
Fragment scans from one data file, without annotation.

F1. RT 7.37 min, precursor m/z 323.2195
- 323.2198=999
- 305.1727=30
- 209.1151=78
- 195.0995=95

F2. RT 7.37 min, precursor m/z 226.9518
- 158.9644=132
- 90.9768=999

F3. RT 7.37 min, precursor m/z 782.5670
- 782.5671=999
- 723.4932=259
- 599.5008=229
- 577.5194=42
- 146.9820=368
- 135.1170=12
- 121.1014=14
- 109.1013=22
- 97.1013=22
- 95.0857=44
- 86.0965=214
- 85.1013=22
- 83.0856=32
- 81.0700=41
- 71.0856=32
- 71.0731=26
- 69.0700=37
- 67.0544=29
- 57.0702=37
- 55.0546=10

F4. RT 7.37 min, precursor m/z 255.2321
- 237.2215=619
- 219.2111=999
- 163.1484=319
- 149.1328=436
- 139.1121=291
- 135.1171=451
- 121.1013=306
- 97.1014=480
- 95.0856=414
- 85.1013=318
- 83.0856=683
- 81.0700=409
- 71.0857=519
- 69.0700=649
- 57.0702=636

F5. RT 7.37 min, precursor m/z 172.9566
- 172.9566=124
- 149.9406=999
- 131.9300=499
- 90.9033=244

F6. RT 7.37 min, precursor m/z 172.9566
- 172.9568=116
- 149.9407=999
- 131.9300=489
- 90.9034=233

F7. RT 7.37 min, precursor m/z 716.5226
- 716.5226=266
- 575.5037=999
- 135.1169=34
- 121.1013=40
- 109.1012=27
- 97.1012=35
- 95.0856=65
- 93.0699=27
- 83.0856=50
- 81.0699=69
- 69.0700=78
- 67.0543=49
- 55.0545=27

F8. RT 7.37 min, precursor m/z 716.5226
- 716.5232=239
- 575.5040=999
- 135.1171=31
- 121.1013=44
- 97.1013=35
- 95.0856=61
- 83.0856=57
- 81.0700=69
- 69.0700=63
- 67.0544=50
- 55.0545=30

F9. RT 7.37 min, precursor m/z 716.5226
- 716.5231=252
- 575.5038=999
- 135.1170=33
- 121.1013=41
- 97.1013=35
- 95.0856=56
- 83.0856=49
- 81.0699=64
- 69.0700=78
- 67.0544=50

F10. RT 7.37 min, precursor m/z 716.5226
- 716.5226=267
- 575.5038=999
- 121.1013=45
- 97.1013=34
- 95.0856=65
- 93.0700=31
- 83.0856=56
- 81.0700=68
- 69.0700=76
- 67.0544=49

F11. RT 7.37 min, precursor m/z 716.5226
- 716.5226=283
- 575.5035=999
- 121.1013=35
- 95.0855=59
- 83.0855=53
- 81.0699=61
- 69.0700=72
- 67.0544=47

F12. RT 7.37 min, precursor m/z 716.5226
- 716.5230=240
- 575.5038=999
- 121.1013=44
- 97.1013=39
- 95.0856=69
- 83.0856=56
- 81.0700=77
- 69.0700=78
- 67.0544=56

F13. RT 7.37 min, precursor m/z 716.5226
- 716.5236=275
- 575.5038=999
- 95.0844=60
- 83.0845=44
- 81.0689=66
- 69.0690=65
- 67.0535=50

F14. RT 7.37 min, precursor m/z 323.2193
- 323.2194=729
- 256.2354=174
- 255.2321=999
- 238.2248=128
- 237.2215=710
- 226.9517=263
- 217.9798=40
- 215.9843=61
- 176.9529=41
- 174.9571=80
- 174.9536=42
- 172.9566=167
- 158.9643=153
- 140.0684=171
- 90.9768=987
- 80.9480=125

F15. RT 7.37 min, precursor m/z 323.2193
- 323.2197=999
- 305.1723=29
- 209.1150=83
- 195.0994=97

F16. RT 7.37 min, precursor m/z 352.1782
- 352.1781=172
- 329.3232=200
- 329.1625=524
- 311.1517=999
- 309.1362=172
- 213.0424=72
- 203.0214=258
- 199.0266=151
- 189.0058=499
- 185.0108=246
- 181.0521=75
- 174.9902=223
- 170.9952=104
- 157.0159=74
- 143.0003=71
- 131.0003=103
- 93.0367=84

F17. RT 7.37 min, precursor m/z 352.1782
- 329.3233=536
- 329.1625=443
- 311.1517=999
- 309.1360=159
- 203.0213=209
- 189.0058=367
- 185.0108=189
- 93.0367=186

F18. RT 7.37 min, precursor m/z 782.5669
- 782.5670=602
- 780.5518=316
- 752.5201=100
- 738.5047=69
- 375.2318=60
- 373.2326=189
- 355.1768=71
- 354.1736=319
- 353.1816=161
- 352.1782=822
- 351.1811=144
- 350.1778=761
- 346.2049=53
- 345.2014=324
- 324.2228=132
- 323.2194=729
- 256.2354=174
- 255.2321=999
- 238.2248=128
- 237.2215=710
- 226.9517=263
- 215.9843=61
- 174.9571=80
- 172.9566=186
- 158.9643=153
- 140.0684=171
- 90.9768=987
- 80.9480=125

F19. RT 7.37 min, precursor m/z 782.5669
- 782.5665=999
- 723.4929=277
- 599.5004=239
- 577.5179=51
- 146.9818=397
- 135.1170=11
- 121.1012=15
- 109.1012=23
- 97.1012=21
- 95.0856=48
- 93.0700=12
- 86.0964=222
- 85.1012=20
- 83.0855=30
- 81.0699=39
- 71.0856=33
- 71.0730=25
- 69.0700=36
- 67.0543=30
- 57.0701=41
- 55.0545=12

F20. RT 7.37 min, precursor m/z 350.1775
- 350.1777=999
- 348.1823=64
- 345.2011=241
- 324.2227=98
- 323.2192=518
- 256.2352=131
- 255.2319=735
- 238.2247=89
- 237.2214=539
- 226.9515=144
- 217.9795=44
- 215.9835=64
- 215.9795=24
- 213.9830=165
- 176.9528=45
- 174.9570=88
- 174.9535=94
- 172.9565=339
- 170.9611=24
- 158.9642=91
- 140.0683=148
- 90.9767=739
- 82.9450=91
- 80.9479=216

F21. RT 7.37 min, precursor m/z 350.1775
- 350.1776=157
- 327.1615=999
- 325.1459=47
- 309.1509=857
- 307.1352=205
- 305.1197=59
- 72.9371=32

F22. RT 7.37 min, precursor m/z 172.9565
- 172.9566=108
- 149.9406=999
- 131.9300=479
- 90.9033=246

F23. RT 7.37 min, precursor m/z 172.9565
- 172.9566=111
- 149.9406=999
- 131.9300=498
- 90.9033=229

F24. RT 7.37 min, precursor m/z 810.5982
- 810.5983=370
- 808.5829=145
- 784.5735=59
- 783.5701=232
- 782.5665=524
- 781.5545=231
- 780.5517=491
- 355.1764=86
- 354.1734=372
- 353.1816=181
- 352.1781=999
- 351.1810=187
- 350.1777=903
- 348.1824=60
- 346.2047=56
- 345.2013=321
- 324.2227=109
- 323.2193=639
- 256.2353=171
- 255.2320=964
- 238.2247=119
- 237.2215=697
- 226.9517=263
- 174.9570=73
- 172.9565=179
- 158.9643=148
- 140.0684=180
- 90.9768=987

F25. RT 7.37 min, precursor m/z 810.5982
- 810.5986=999
- 751.5247=246
- 627.5320=201
- 605.5504=41
- 146.9819=341
- 135.1169=11
- 121.1012=14
- 109.1013=19
- 97.1012=18
- 95.0856=42
- 93.0701=10
- 86.0965=194
- 85.1013=19
- 83.0856=29
- 81.0699=35
- 71.0856=31
- 71.0730=23
- 69.0700=32
- 67.0544=26
- 57.0701=35

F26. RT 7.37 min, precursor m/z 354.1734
- 354.1734=372
- 352.1781=999
- 351.1810=187
- 350.1777=903
- 349.1817=24
- 348.1824=60
- 346.2047=56
- 345.2013=321
- 324.2227=109
- 323.2193=639
- 256.2353=171
- 255.2320=964
- 238.2247=119
- 237.2215=697
- 226.9517=263
- 217.9795=35
- 215.9844=45
- 176.9534=34
- 174.9570=73
- 174.9534=45
- 172.9565=183
- 158.9643=148
- 140.0684=180
- 90.9768=987

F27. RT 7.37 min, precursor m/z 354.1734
- 331.1579=449
- 313.1472=999
- 311.1313=173
- 205.0169=235
- 191.0012=448
- 187.0064=219
- 176.9855=184

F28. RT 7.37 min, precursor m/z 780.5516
- 780.5517=491
- 752.5201=86
- 738.5045=61
- 375.2317=71
- 373.2325=186
- 355.1764=86
- 354.1734=372
- 353.1816=181
- 352.1781=999
- 351.1810=187
- 350.1777=903
- 348.1824=60
- 346.2047=56
- 345.2013=321
- 324.2227=109
- 323.2193=639
- 256.2353=171
- 255.2320=964
- 238.2247=119
- 237.2215=697
- 226.9517=263
- 174.9570=73
- 174.9534=45
- 172.9565=183
- 158.9643=148
- 140.0684=180
- 90.9768=987
- 80.9480=135

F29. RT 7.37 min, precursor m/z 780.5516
- 780.5521=999
- 721.4781=270
- 597.4854=263
- 575.5033=45
- 146.9819=390
- 135.1170=24
- 121.1013=33
- 111.1170=10
- 109.1013=20
- 107.0856=14
- 97.1013=26
- 95.0856=48
- 93.0699=20
- 86.0965=225
- 83.0856=39
- 81.0700=52
- 79.0543=12
- 71.0731=26
- 69.0700=56
- 67.0544=37
- 57.0702=12
- 55.0545=18

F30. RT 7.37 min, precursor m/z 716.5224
- 716.5228=300
- 575.5036=999
- 135.1169=32
- 121.1013=35
- 109.1013=31
- 97.1012=32
- 95.0856=61
- 83.0855=47
- 81.0699=59
- 69.0700=70
- 67.0544=45

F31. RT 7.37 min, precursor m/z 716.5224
- 716.5226=239
- 575.5035=999
- 135.1169=33
- 121.1012=35
- 97.1012=39
- 95.0855=65
- 83.0855=55
- 81.0699=69
- 69.0700=68
- 67.0543=49

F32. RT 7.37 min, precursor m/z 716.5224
- 716.5228=244
- 575.5038=999
- 121.1013=43
- 95.0856=66
- 83.0856=51
- 81.0700=65
- 69.0700=70
- 67.0544=52

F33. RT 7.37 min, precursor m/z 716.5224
- 716.5230=228
- 575.5037=999
- 121.1013=39
- 95.0856=57
- 83.0855=53
- 81.0699=62
- 69.0700=73
- 67.0543=49

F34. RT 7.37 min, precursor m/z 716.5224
- 716.5226=244
- 575.5036=999
- 95.0856=62
- 83.0855=56
- 81.0699=70
- 69.0700=75
- 67.0543=54

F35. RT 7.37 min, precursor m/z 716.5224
- 716.5237=230
- 575.5038=999
- 95.0856=63
- 81.0690=70
- 69.0691=73

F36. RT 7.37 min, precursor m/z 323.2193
- 323.2194=999
- 305.1724=31
- 209.1149=85
- 195.0994=96

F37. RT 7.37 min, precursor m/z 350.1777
- 350.1788=177
- 327.1617=999
- 325.1460=46
- 309.1511=909
- 307.1354=207
- 305.1198=70
- 72.9372=33

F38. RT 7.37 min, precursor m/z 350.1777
- 350.1777=151
- 327.1618=999
- 309.1512=922
- 307.1356=222

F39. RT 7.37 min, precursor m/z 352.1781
- 352.1783=145
- 329.3231=149
- 329.1624=502
- 311.1516=999
- 309.1360=157
- 241.0733=60
- 217.0372=65
- 213.0421=66
- 203.0213=217
- 199.0265=121
- 195.0680=48
- 189.0056=390
- 185.0108=190
- 181.0523=49
- 174.9901=139
- 170.9951=72

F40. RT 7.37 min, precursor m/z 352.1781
- 329.3233=638
- 329.1625=432
- 311.1517=999
- 309.1359=178
- 203.0213=245
- 189.0057=390
- 185.0110=188
- 93.0367=271
- 91.0574=195

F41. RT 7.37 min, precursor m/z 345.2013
- 345.2016=999
- 299.1959=49
- 231.0970=656
- 217.0814=762

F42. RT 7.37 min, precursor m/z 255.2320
- 237.2214=686
- 219.2110=999
- 163.1482=330
- 153.1276=258
- 149.1327=460
- 139.1120=288
- 135.1170=444
- 125.0963=254
- 121.1013=344
- 111.0806=232
- 109.1013=289
- 107.0856=230
- 97.1013=516
- 95.0856=382
- 85.1013=341
- 83.0856=614
- 81.0700=447
- 71.0856=587
- 69.0700=616
- 57.0702=604

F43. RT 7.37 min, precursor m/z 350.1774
- 350.1773=166
- 327.1615=999
- 325.1457=48
- 309.1509=844
- 307.1353=211
- 305.1196=66
- 72.9371=31

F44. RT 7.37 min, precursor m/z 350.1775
- 350.1786=171
- 327.1615=999
- 325.1459=45
- 309.1509=886
- 307.1353=212
- 305.1197=73
- 72.9372=34

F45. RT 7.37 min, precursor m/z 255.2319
- 237.2212=615
- 219.2107=999
- 163.1481=364
- 149.1325=420
- 135.1169=474
- 121.1012=328
- 97.1012=521
- 95.0855=393
- 85.1012=306
- 83.0855=595
- 81.0699=438
- 71.0856=559
- 69.0699=609
- 57.0701=606

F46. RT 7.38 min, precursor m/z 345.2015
- 345.2022=999
- 231.0972=636
- 217.0816=707

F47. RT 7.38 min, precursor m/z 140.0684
- 140.0684=180
- 90.9768=999
- 80.9480=129

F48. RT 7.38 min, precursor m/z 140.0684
- 140.0685=814
- 116.9721=999
- 74.0965=526
- 57.9351=172

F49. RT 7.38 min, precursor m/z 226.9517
- 226.9517=267
- 217.9798=40
- 215.9843=62
- 176.9529=42
- 158.9643=155
- 140.0684=174
- 90.9768=999
- 80.9480=126

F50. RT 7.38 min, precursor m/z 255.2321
- 255.2321=999
- 238.2248=128
- 237.2215=710
- 226.9517=263
- 217.9798=40
- 215.9843=61
- 176.9529=41
- 174.9571=80
- 174.9536=42
- 172.9566=186
- 158.9643=153
- 140.0684=171
- 90.9768=987
- 80.9480=125

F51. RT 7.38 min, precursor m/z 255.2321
- 237.2215=666
- 219.2110=999
- 181.1589=152
- 167.1432=191
- 163.1483=319
- 153.1276=233
- 149.1327=430
- 139.1119=272
- 135.1170=424
- 125.0963=258
- 123.1169=198
- 121.1013=300
- 111.1169=153
- 111.0806=180
- 109.1013=248
- 107.0856=222
- 97.1013=440
- 97.0649=236
- 95.0856=379
- 93.0700=173
- 85.1013=293
- 83.0856=624
- 81.0700=381
- 71.0856=540
- 69.0700=579
- 67.0544=154
- 57.0701=592
